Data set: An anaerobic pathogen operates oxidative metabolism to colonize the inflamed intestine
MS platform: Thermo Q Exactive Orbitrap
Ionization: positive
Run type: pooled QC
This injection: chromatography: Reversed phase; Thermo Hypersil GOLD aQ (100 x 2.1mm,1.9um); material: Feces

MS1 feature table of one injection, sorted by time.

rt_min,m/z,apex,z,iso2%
4.60,239.149,2.1e6,-,-
4.60,302.207,7.7e5,-,-
4.60,384.176,7.1e5,-,-
4.60,332.218,5.9e5,-,-
4.60,409.208,3.7e5,-,-
4.60,413.239,3.4e5,-,-
4.62,295.165,1.2e6,-,-
4.62,229.118,6.3e5,-,-
4.62,357.213,3.8e5,-,-
4.64,498.340,2.1e6,1,-
4.64,375.187,1.3e6,1,-
4.64,85.085,1.3e6,-,-
4.64,255.134,1.0e6,-,-
4.64,286.140,8.6e5,-,-
4.64,294.145,6.3e5,-,-
4.64,338.171,4.7e5,-,-
4.64,322.690,3.1e5,-,-
4.67,304.150,2.6e6,1,-
4.67,366.177,1.2e6,-,-
4.67,467.250,8.4e5,-,-
4.67,361.208,3.5e5,-,-
4.67,347.192,3.3e5,-,-
4.67,331.197,3.1e5,-,-
4.69,291.155,3.4e5,-,-
4.72,248.092,2.0e6,1,-
4.72,415.224,6.0e5,-,-
4.72,348.156,4.7e5,-,-
4.72,325.151,4.7e5,-,-
4.72,616.276,3.5e5,1,-
4.72,432.245,3.2e5,-,-
4.74,387.297,2.1e6,-,-
4.74,348.176,7.2e5,-,-
4.74,274.176,7.0e5,-,-
4.74,263.103,6.9e5,-,-
4.74,228.134,3.3e5,-,-
4.77,376.172,8.4e5,1,-
4.77,147.044,7.8e5,-,-
4.79,437.240,2.7e6,1,-
4.79,288.192,1.4e6,-,-
4.79,417.198,8.2e5,1,-
4.79,314.195,7.9e5,-,-
4.79,354.181,5.4e5,-,-
4.79,290.171,4.5e5,-,-
4.79,330.202,4.3e5,-,-
4.79,389.239,3.2e5,-,-
4.79,627.382,3.1e5,-,-
4.82,362.156,2.5e6,1,-
4.82,261.145,2.3e6,-,-
4.82,384.716,6.2e5,2,-
4.82,348.190,3.8e5,-,-
4.84,237.124,2.5e6,-,-
4.84,338.135,1.3e6,1,-
4.84,332.182,1.0e6,-,-
4.84,304.176,9.1e5,-,-
4.84,389.203,5.1e5,-,-
4.84,332.218,3.6e5,-,-
4.84,365.182,3.3e5,-,-
4.87,267.134,9.4e5,-,-
4.87,335.171,3.5e5,2,-
4.89,410.156,1.2e6,1,-
4.89,114.091,6.8e5,-,-
4.89,160.097,5.9e5,-,-
4.89,302.208,3.5e5,-,-
4.92,192.069,2.0e6,-,-
4.92,281.113,1.6e6,-,-
4.92,305.171,1.3e6,1,-
4.92,325.151,6.3e5,-,-
4.92,144.066,4.6e5,-,-
4.92,348.177,4.2e5,-,-
4.92,358.161,3.2e5,-,-
4.95,245.048,1.2e6,-,-
4.95,165.055,4.2e5,-,-
4.97,384.177,2.6e6,-,-
4.97,248.092,1.8e6,1,-
4.97,332.182,8.0e5,-,-
4.97,318.166,5.0e5,-,-
4.97,780.389,3.4e5,1,-
5.00,295.165,1.3e6,-,-
5.00,274.176,6.1e5,-,-
5.00,403.219,5.9e5,-,-
5.00,291.155,4.3e5,-,-
5.00,296.160,4.1e5,-,-
5.00,390.187,3.7e5,-,-
5.00,466.230,3.5e5,1,-
5.02,295.140,9.9e5,-,-
5.02,362.192,3.8e5,-,-
5.05,295.129,1.5e6,-,-
5.05,567.780,1.2e6,2,-
5.05,375.188,7.5e5,-,-
5.05,378.856,7.3e5,3,-
5.05,396.176,5.9e5,-,-
5.05,277.118,4.6e5,-,-
5.05,120.081,3.2e5,-,-
5.05,81.521,3.1e5,-,-
5.07,286.140,3.7e5,-,-
5.07,370.113,3.5e5,-,-
5.10,439.224,2.7e6,2,-
5.10,190.050,9.3e5,-,-
5.10,314.207,9.2e5,-,-
5.10,709.352,7.9e5,1,-
